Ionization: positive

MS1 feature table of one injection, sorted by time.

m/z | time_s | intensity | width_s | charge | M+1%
468.447 | 932 | 3.0e1 | 3 | - | -
619.599 | 932 | 2.4e1 | 4 | - | -
101.010 | 932 | 2.4e1 | 10 | - | -
668.597 | 932 | 2.1e1 | 5 | - | -
561.508 | 933 | 3.7e1 | 4 | - | -
457.323 | 933 | 3.1e1 | 7 | - | -
146.977 | 933 | 2.9e1 | 3 | - | -
546.490 | 933 | 6.0e1 | 12 | - | -
591.556 | 933 | 4.7e1 | 9 | - | -
678.678 | 933 | 4.3e1 | 4 | - | -
617.572 | 933 | 4.0e1 | 6 | - | -
611.608 | 933 | 3.2e1 | 5 | - | -
670.611 | 933 | 3.2e1 | 7 | - | -
686.642 | 933 | 3.0e1 | 10 | - | -
714.670 | 933 | 2.4e1 | 5 | - | -
497.485 | 933 | 2.4e1 | 5 | - | -
114.015 | 933 | 1.4e1 | 6 | - | -
481.452 | 933 | 1.3e1 | 8 | - | -
565.545 | 934 | 5.0e1 | 12 | - | -
637.629 | 934 | 3.4e1 | 4 | - | -
559.506 | 934 | 2.1e1 | 4 | - | -
483.462 | 934 | 1.8e1 | 4 | - | -
245.879 | 934 | 1.6e1 | 5 | - | -
101.961 | 934 | 1.2e1 | 3 | - | -
498.485 | 934 | 5.1e1 | 3 | - | -
546.501 | 934 | 4.7e1 | 9 | - | -
619.595 | 935 | 4.4e1 | 3 | - | -
541.542 | 935 | 3.0e1 | 4 | - | -
742.709 | 935 | 2.0e1 | 4 | - | -
627.550 | 935 | 1.8e1 | 5 | - | -
124.957 | 935 | 7.1e0 | 7 | - | -
144.981 | 935 | 6.7e1 | 53 | - | -
642.594 | 935 | 4.3e1 | 6 | 1 | 64
482.457 | 935 | 4.3e1 | 7 | - | -
470.465 | 935 | 3.3e1 | 18 | - | -
651.658 | 935 | 3.1e1 | 5 | - | -
612.522 | 935 | 2.6e1 | 3 | - | -
657.614 | 935 | 2.5e1 | 6 | - | -
700.662 | 935 | 2.4e1 | 6 | - | -
313.896 | 935 | 1.1e1 | 5 | - | -
650.639 | 936 | 5.8e1 | 5 | - | -
630.588 | 936 | 5.6e1 | 5 | - | -
623.618 | 936 | 4.1e1 | 9 | - | -
649.628 | 936 | 3.6e1 | 6 | - | -
478.438 | 936 | 2.1e1 | 4 | - | -
472.480 | 936 | 1.6e1 | 3 | - | -
560.512 | 936 | 6.4e1 | 3 | - | -
605.571 | 936 | 4.8e1 | 3 | - | -
672.626 | 936 | 4.4e1 | 8 | - | -
628.569 | 936 | 4.3e1 | 13 | - | -
500.505 | 936 | 3.0e1 | 5 | - | -
142.988 | 936 | 2.9e1 | 13 | - | -
645.596 | 936 | 2.5e1 | 4 | - | -
476.421 | 936 | 1.4e1 | 6 | - | -
662.652 | 937 | 5.8e1 | 3 | - | -
494.459 | 937 | 4.8e1 | 39 | - | -
586.528 | 937 | 4.7e1 | 8 | - | -
182.960 | 937 | 4.7e1 | 7 | - | -
600.535 | 937 | 4.5e1 | 12 | - | -
635.622 | 937 | 3.9e1 | 6 | - | -
583.596 | 937 | 2.9e1 | 8 | - | -
689.660 | 937 | 2.9e1 | 7 | - | -
158.962 | 937 | 2.1e1 | 3 | - | -
101.005 | 937 | 2.1e1 | 11 | - | -
136.021 | 937 | 1.2e1 | 5 | - | -
593.560 | 937 | 4.7e1 | 4 | - | -
583.584 | 937 | 3.6e1 | 4 | - | -
243.883 | 937 | 3.1e1 | 7 | - | -
408.338 | 937 | 2.9e1 | 8 | - | -
544.479 | 937 | 2.8e1 | 7 | - | -
542.557 | 937 | 2.7e1 | 6 | - | -
691.683 | 937 | 2.5e1 | 6 | - | -
573.514 | 937 | 2.1e1 | 4 | - | -
571.491 | 937 | 1.7e1 | 8 | - | -
301.139 | 937 | 1.2e1 | 7 | - | -
339.340 | 938 | 5.5e1 | 5 | - | -
631.577 | 938 | 3.4e1 | 3 | - | -
519.465 | 938 | 1.9e1 | 9 | - | -
685.647 | 938 | 1.5e1 | 5 | - | -
591.559 | 938 | 5.0e1 | 4 | - | -
676.670 | 938 | 5.0e1 | 5 | - | -
692.696 | 938 | 4.1e1 | 6 | - | -
186.980 | 938 | 3.5e1 | 10 | - | -
507.466 | 938 | 2.3e1 | 5 | - | -
105.955 | 938 | 1.4e1 | 7 | - | -
638.641 | 939 | 5.3e1 | 7 | - | -
504.448 | 939 | 2.7e1 | 18 | - | -
581.580 | 939 | 4.9e1 | 9 | - | -
651.643 | 939 | 4.2e1 | 10 | - | -
693.685 | 939 | 3.3e1 | 3 | - | -
730.706 | 939 | 2.5e1 | 14 | - | -
624.627 | 940 | 6.6e1 | 9 | - | -
565.540 | 940 | 5.6e1 | 6 | - | -
567.566 | 940 | 5.5e1 | 4 | - | -
621.607 | 940 | 5.4e1 | 2 | - | -
589.547 | 940 | 4.4e1 | 6 | - | -
671.603 | 940 | 2.3e1 | 4 | - | -
306.891 | 940 | 1.6e1 | 3 | - | -
520.477 | 940 | 6.2e1 | 28 | - | -
498.486 | 940 | 5.0e1 | 3 | - | -
642.591 | 940 | 4.9e1 | 9 | - | -
158.966 | 940 | 3.5e1 | 4 | - | -
587.515 | 940 | 3.1e1 | 6 | - | -
547.500 | 940 | 3.1e1 | 6 | - | -
573.492 | 940 | 2.9e1 | 6 | - | -
698.659 | 940 | 2.8e1 | 7 | - | -
138.971 | 940 | 1.9e1 | 5 | - | -
619.581 | 941 | 5.1e1 | 5 | - | -
637.624 | 941 | 4.2e1 | 5 | - | -
692.686 | 941 | 4.2e1 | 5 | - | -
597.596 | 941 | 3.3e1 | 3 | - | -
521.488 | 941 | 3.1e1 | 10 | - | -
422.312 | 941 | 2.7e1 | 5 | - | -
641.575 | 941 | 1.8e1 | 3 | - | -
659.622 | 941 | 3.1e1 | 5 | - | -
143.066 | 941 | 2.9e1 | 10 | - | -
223.983 | 941 | 2.8e1 | 14 | - | -
142.990 | 941 | 2.6e1 | 6 | - | -
715.697 | 942 | 1.3e1 | 5 | - | -
676.655 | 942 | 5.8e1 | 10 | - | -
579.556 | 942 | 5.6e1 | 5 | - | -
525.509 | 942 | 4.9e1 | 16 | - | -
598.515 | 942 | 2.6e1 | 5 | - | -
466.430 | 942 | 2.4e1 | 7 | - | -
627.543 | 942 | 2.2e1 | 7 | - | -
556.473 | 942 | 1.8e1 | 5 | - | -
306.896 | 942 | 1.7e1 | 6 | - | -
490.447 | 942 | 1.6e1 | 4 | - | -
136.022 | 942 | 1.1e1 | 3 | - | -
560.505 | 943 | 6.7e1 | 5 | - | -
496.478 | 943 | 5.7e1 | 14 | - | -
623.625 | 943 | 4.4e1 | 5 | - | -
518.466 | 943 | 3.5e1 | 9 | - | -
512.505 | 943 | 6.6e1 | 17 | - | -
546.497 | 943 | 6.4e1 | 4 | - | -
646.620 | 943 | 6.0e1 | 4 | - | -
664.667 | 943 | 5.9e1 | 8 | - | -
593.575 | 943 | 5.8e1 | 8 | - | -
603.555 | 943 | 4.6e1 | 12 | - | -
528.538 | 943 | 4.1e1 | 5 | - | -
617.584 | 943 | 3.9e1 | 7 | - | -
399.309 | 943 | 1.5e1 | 4 | - | -
567.555 | 944 | 6.0e1 | 4 | - | -
498.500 | 944 | 5.0e1 | 4 | - | -
586.527 | 944 | 4.7e1 | 3 | - | -
573.511 | 944 | 2.9e1 | 5 | - | -
726.683 | 944 | 2.5e1 | 8 | - | -
571.586 | 944 | 1.5e1 | 3 | - | -
579.565 | 944 | 5.9e1 | 7 | - | -
609.597 | 944 | 5.5e1 | 16 | - | -
688.665 | 944 | 4.8e1 | 6 | - | -
656.604 | 944 | 4.1e1 | 7 | - | -
700.657 | 944 | 3.5e1 | 9 | - | -
507.457 | 944 | 2.0e1 | 7 | - | -
531.464 | 944 | 2.0e1 | 3 | - | -
573.386 | 944 | 1.8e1 | 6 | - | -
561.514 | 945 | 3.7e1 | 6 | - | -
146.979 | 945 | 3.6e1 | 10 | - | -
712.662 | 945 | 2.8e1 | 6 | - | -
683.623 | 945 | 2.3e1 | 5 | - | -
707.463 | 945 | 1.1e1 | 5 | - | -
709.632 | 945 | 1.1e1 | 3 | - | -
678.673 | 945 | 5.1e1 | 17 | - | -
621.600 | 945 | 4.5e1 | 5 | - | -
539.528 | 945 | 4.4e1 | 4 | - | -
633.606 | 945 | 4.3e1 | 9 | - | -
601.530 | 945 | 2.9e1 | 7 | - | -
763.411 | 945 | 1.8e1 | 3 | - | -
768.688 | 945 | 1.7e1 | 6 | - | -
129.985 | 945 | 9.1e0 | 3 | - | -
226.952 | 946 | 4.6e1 | 8 | - | -
704.676 | 946 | 3.7e1 | 4 | - | -
722.717 | 946 | 3.0e1 | 4 | - | -
470.459 | 946 | 2.6e1 | 4 | - | -
456.451 | 946 | 2.2e1 | 3 | - | -
101.010 | 946 | 1.5e1 | 5 | - | -
456.824 | 946 | 7.1e0 | 3 | - | -
546.491 | 946 | 6.2e1 | 6 | - | -
658.618 | 946 | 6.0e1 | 19 | - | -
471.465 | 946 | 1.3e1 | 4 | - | -
577.543 | 947 | 6.0e1 | 17 | - | -
605.572 | 947 | 5.0e1 | 8 | - | -
674.643 | 947 | 4.9e1 | 11 | - | -
686.657 | 947 | 3.8e1 | 3 | - | -
670.593 | 947 | 3.2e1 | 4 | - | -
186.979 | 947 | 2.9e1 | 9 | - | -
138.976 | 947 | 1.8e1 | 6 | - | -
664.651 | 947 | 6.6e1 | 3 | - | -
600.545 | 947 | 5.6e1 | 12 | - | -
628.579 | 947 | 5.2e1 | 8 | - | -
597.598 | 947 | 3.9e1 | 4 | - | -
513.518 | 947 | 2.3e1 | 4 | - | -
573.376 | 947 | 1.9e1 | 4 | - | -
265.963 | 947 | 1.8e1 | 4 | - | -
614.543 | 948 | 5.8e1 | 4 | 1 | 61
635.619 | 948 | 5.2e1 | 6 | - | -
496.472 | 948 | 4.6e1 | 5 | - | -
498.489 | 948 | 4.5e1 | 5 | - | -
514.525 | 948 | 3.5e1 | 18 | - | -
693.713 | 948 | 1.9e1 | 3 | - | -
560.511 | 948 | 6.6e1 | 8 | - | -
182.960 | 948 | 3.0e1 | 3 | - | -
573.502 | 948 | 3.0e1 | 6 | - | -
103.955 | 948 | 2.3e1 | 16 | - | -
719.741 | 948 | 1.7e1 | 6 | - | -
383.273 | 948 | 1.4e1 | 3 | - | -
170.093 | 948 | 9.1e0 | 4 | - | -
688.653 | 949 | 4.9e1 | 9 | 1 | 60
633.591 | 949 | 4.3e1 | 3 | - | -
663.448 | 949 | 1.6e1 | 5 | - | -
301.136 | 949 | 1.0e1 | 6 | - | -
593.574 | 949 | 6.3e1 | 5 | - | -
649.621 | 949 | 5.0e1 | 4 | - | -
623.630 | 949 | 4.0e1 | 4 | - | -
661.623 | 949 | 3.7e1 | 3 | - | -
587.525 | 949 | 3.2e1 | 3 | - | -
631.574 | 949 | 3.2e1 | 5 | - | -
643.585 | 949 | 2.7e1 | 6 | - | -
555.553 | 950 | 4.8e1 | 3 | - | -
684.624 | 950 | 3.8e1 | 6 | - | -
706.708 | 950 | 3.7e1 | 2 | - | -
395.211 | 950 | 2.1e1 | 6 | - | -
732.724 | 950 | 2.0e1 | 6 | - | -
674.647 | 950 | 5.3e1 | 6 | - | -
146.981 | 950 | 3.5e1 | 6 | - | -
672.635 | 951 | 5.5e1 | 6 | - | -
666.659 | 951 | 5.3e1 | 5 | - | -
651.632 | 951 | 4.6e1 | 3 | - | -
658.607 | 951 | 4.4e1 | 3 | - | -
556.559 | 951 | 4.3e1 | 5 | - | -
142.987 | 951 | 2.0e1 | 3 | - | -
115.961 | 951 | 1.7e1 | 9 | - | -
508.482 | 951 | 6.0e1 | 5 | - | -
558.496 | 951 | 4.1e1 | 13 | - | -
145.955 | 951 | 2.8e1 | 10 | - | -
676.664 | 952 | 5.8e1 | 11 | - | -
551.525 | 952 | 5.7e1 | 5 | - | -
647.613 | 952 | 4.3e1 | 5 | - | -
690.674 | 952 | 4.2e1 | 7 | - | -
742.699 | 952 | 1.9e1 | 5 | - | -
560.505 | 952 | 5.9e1 | 8 | - | -
498.495 | 952 | 4.7e1 | 10 | - | -
702.675 | 952 | 4.7e1 | 10 | - | -
625.634 | 952 | 3.3e1 | 8 | - | -
671.630 | 952 | 3.2e1 | 8 | - | -
492.442 | 952 | 3.0e1 | 5 | - | -
496.483 | 953 | 5.2e1 | 13 | - | -
633.600 | 953 | 4.6e1 | 7 | - | -
656.603 | 953 | 4.3e1 | 6 | - | -
714.679 | 953 | 3.0e1 | 8 | - | -
497.477 | 953 | 2.0e1 | 8 | - | -
664.656 | 953 | 6.7e1 | 7 | - | -
600.527 | 953 | 5.3e1 | 9 | - | -
541.542 | 953 | 3.3e1 | 5 | - | -
485.468 | 953 | 1.5e1 | 6 | - | -
101.502 | 953 | 1.3e1 | 5 | - | -
614.557 | 954 | 5.7e1 | 12 | - | -
609.599 | 954 | 5.3e1 | 4 | - | -
680.690 | 954 | 4.9e1 | 6 | - | -
617.569 | 954 | 4.5e1 | 7 | - | -
728.693 | 954 | 3.0e1 | 7 | - | -
140.995 | 954 | 3.0e1 | 4 | - | -
518.468 | 954 | 2.8e1 | 4 | - | -
559.494 | 954 | 2.3e1 | 5 | - | -
533.479 | 954 | 2.1e1 | 8 | - | -
734.754 | 954 | 1.8e1 | 5 | - | -
478.425 | 954 | 1.7e1 | 5 | - | -
546.486 | 954 | 5.0e1 | 3 | - | -
645.599 | 954 | 4.6e1 | 8 | - | -
158.964 | 954 | 4.3e1 | 7 | - | -
485.337 | 954 | 3.7e1 | 4 | - | -
506.457 | 954 | 3.7e1 | 10 | - | -
698.641 | 954 | 2.9e1 | 7 | - | -
143.063 | 954 | 2.3e1 | 3 | - | -
499.508 | 954 | 1.9e1 | 3 | - | -
662.644 | 955 | 6.7e1 | 20 | - | -
615.555 | 955 | 3.9e1 | 5 | - | -
587.531 | 955 | 3.4e1 | 7 | - | -
513.502 | 955 | 3.0e1 | 6 | - | -
721.665 | 955 | 2.3e1 | 5 | - | -
217.106 | 955 | 1.2e1 | 6 | - | -
537.514 | 955 | 5.5e1 | 6 | - | -
642.584 | 955 | 5.3e1 | 9 | - | -
635.612 | 955 | 4.9e1 | 5 | - | -
563.530 | 955 | 4.8e1 | 6 | - | -
686.644 | 955 | 3.8e1 | 9 | - | -
675.658 | 955 | 3.0e1 | 7 | - | -
478.436 | 955 | 2.2e1 | 9 | - | -
927.205 | 955 | 9.1e0 | 4 | - | -
139.986 | 956 | 6.4e1 | 15 | - | -
614.550 | 956 | 5.7e1 | 4 | - | -
532.475 | 956 | 5.2e1 | 6 | - | -
623.613 | 956 | 4.9e1 | 5 | - | -
688.665 | 956 | 3.9e1 | 3 | - | -
484.477 | 956 | 3.9e1 | 4 | - | -
535.500 | 956 | 3.8e1 | 5 | - | -
601.540 | 956 | 3.0e1 | 8 | - | -
107.965 | 956 | 1.4e1 | 11 | - | -
577.544 | 956 | 6.1e1 | 13 | - | -
672.629 | 956 | 5.1e1 | 14 | - | -
572.504 | 956 | 4.5e1 | 6 | - | -
383.299 | 956 | 4.4e1 | 4 | - | -
470.463 | 956 | 2.7e1 | 4 | - | -
519.459 | 956 | 2.4e1 | 12 | - | -
715.662 | 956 | 1.9e1 | 6 | - | -
658.619 | 957 | 6.5e1 | 7 | - | -
525.508 | 957 | 4.8e1 | 11 | - | -
649.644 | 957 | 4.1e1 | 7 | - | -
643.581 | 957 | 3.4e1 | 8 | - | -
544.473 | 957 | 3.3e1 | 4 | - | -
521.469 | 957 | 3.2e1 | 5 | - | -
500.503 | 957 | 3.2e1 | 3 | - | -
341.260 | 957 | 1.8e1 | 7 | - | -
770.850 | 957 | 1.3e1 | 3 | - | -
144.978 | 957 | 6.1e1 | 10 | - | -
113.011 | 957 | 3.2e1 | 4 | - | -
421.330 | 957 | 1.4e1 | 5 | - | -
186.148 | 957 | 1.2e1 | 3 | - | -
591.552 | 958 | 5.8e1 | 12 | - | -
539.527 | 958 | 5.1e1 | 11 | - | -
186.982 | 958 | 2.4e1 | 4 | - | -
497.487 | 958 | 2.0e1 | 3 | - | -
529.537 | 958 | 1.3e1 | 4 | - | -
102.126 | 958 | 9.4e0 | 6 | - | -
676.653 | 958 | 6.7e1 | 8 | - | -
284.290 | 958 | 6.0e1 | 6 | - | -
665.653 | 958 | 4.8e1 | 9 | - | -
482.466 | 958 | 3.3e1 | 6 | - | -
558.502 | 958 | 3.2e1 | 3 | - | -
679.672 | 958 | 3.2e1 | 4 | - | -
136.018 | 958 | 2.1e1 | 6 | - | -
129.985 | 958 | 2.0e1 | 12 | - | -
516.443 | 958 | 1.9e1 | 4 | - | -
557.597 | 958 | 1.4e1 | 5 | - | -
692.686 | 959 | 4.9e1 | 9 | - | -
589.533 | 959 | 4.4e1 | 13 | - | -
694.693 | 959 | 4.1e1 | 6 | - | -
720.718 | 959 | 3.4e1 | 7 | - | -
659.601 | 959 | 3.2e1 | 6 | - | -
691.680 | 959 | 3.0e1 | 6 | - | -
500.516 | 959 | 2.5e1 | 8 | - | -
756.702 | 959 | 1.9e1 | 6 | - | -
662.637 | 959 | 6.6e1 | 4 | - | -
508.479 | 959 | 5.6e1 | 7 | - | -
637.630 | 959 | 5.3e1 | 6 | - | -
621.594 | 959 | 5.0e1 | 5 | - | -
555.561 | 959 | 4.7e1 | 6 | - | -
704.678 | 959 | 4.5e1 | 5 | - | -
647.612 | 959 | 4.4e1 | 3 | - | -
597.591 | 959 | 3.7e1 | 10 | - | -
712.661 | 959 | 2.9e1 | 9 | - | -
470.452 | 959 | 2.6e1 | 4 | - | -
515.516 | 959 | 1.2e1 | 4 | - | -
565.538 | 960 | 6.2e1 | 9 | - | -
688.656 | 960 | 5.5e1 | 6 | 1 | 50
184.984 | 960 | 5.5e1 | 21 | - | -
628.565 | 960 | 5.3e1 | 4 | - | -
541.550 | 960 | 4.5e1 | 5 | - | -
684.633 | 960 | 3.9e1 | 3 | - | -
687.653 | 960 | 2.9e1 | 6 | - | -
682.652 | 960 | 2.8e1 | 5 | - | -
661.622 | 960 | 4.2e1 | 10 | - | -
413.262 | 960 | 4.1e1 | 7 | - | -
146.977 | 960 | 3.8e1 | 10 | - | -
716.684 | 960 | 3.7e1 | 3 | 1 | 70
533.476 | 960 | 2.7e1 | 3 | - | -
468.441 | 960 | 2.4e1 | 4 | - | -
498.889 | 960 | 2.3e1 | 6 | - | -
103.955 | 960 | 1.9e1 | 5 | - | -
158.964 | 961 | 4.9e1 | 5 | - | -
649.624 | 961 | 4.8e1 | 3 | - | -
645.604 | 961 | 3.6e1 | 5 | - | -
744.699 | 961 | 2.4e1 | 6 | - | -
427.311 | 961 | 2.0e1 | 4 | - | -
545.463 | 961 | 1.5e1 | 4 | - | -
605.570 | 961 | 6.4e1 | 7 | - | -
619.588 | 961 | 5.5e1 | 32 | - | -
611.620 | 961 | 4.3e1 | 8 | - | -
472.477 | 961 | 1.7e1 | 4 | - | -
786.749 | 961 | 1.3e1 | 7 | - | -
928.234 | 961 | 7.1e0 | 5 | - | -
551.523 | 962 | 5.6e1 | 5 | - | -
520.476 | 962 | 5.3e1 | 5 | - | -
628.577 | 962 | 5.2e1 | 5 | - | -
586.524 | 962 | 5.0e1 | 6 | - | -
397.288 | 962 | 4.5e1 | 6 | - | -
514.525 | 962 | 2.9e1 | 3 | - | -
110.013 | 962 | 2.0e1 | 8 | - | -
702.848 | 962 | 2.0e1 | 3 | - | -
553.540 | 962 | 5.9e1 | 2 | - | -
690.676 | 962 | 5.5e1 | 11 | - | -
563.526 | 962 | 4.8e1 | 25 | - | -
338.333 | 962 | 4.4e1 | 5 | - | -
639.654 | 962 | 3.7e1 | 10 | - | -
570.482 | 962 | 3.3e1 | 5 | - | -
570.601 | 962 | 3.2e1 | 6 | - | -
587.522 | 962 | 3.2e1 | 5 | - | -
140.995 | 962 | 3.0e1 | 9 | - | -
504.450 | 962 | 2.8e1 | 8 | - | -
362.924 | 962 | 2.7e1 | 4 | - | -
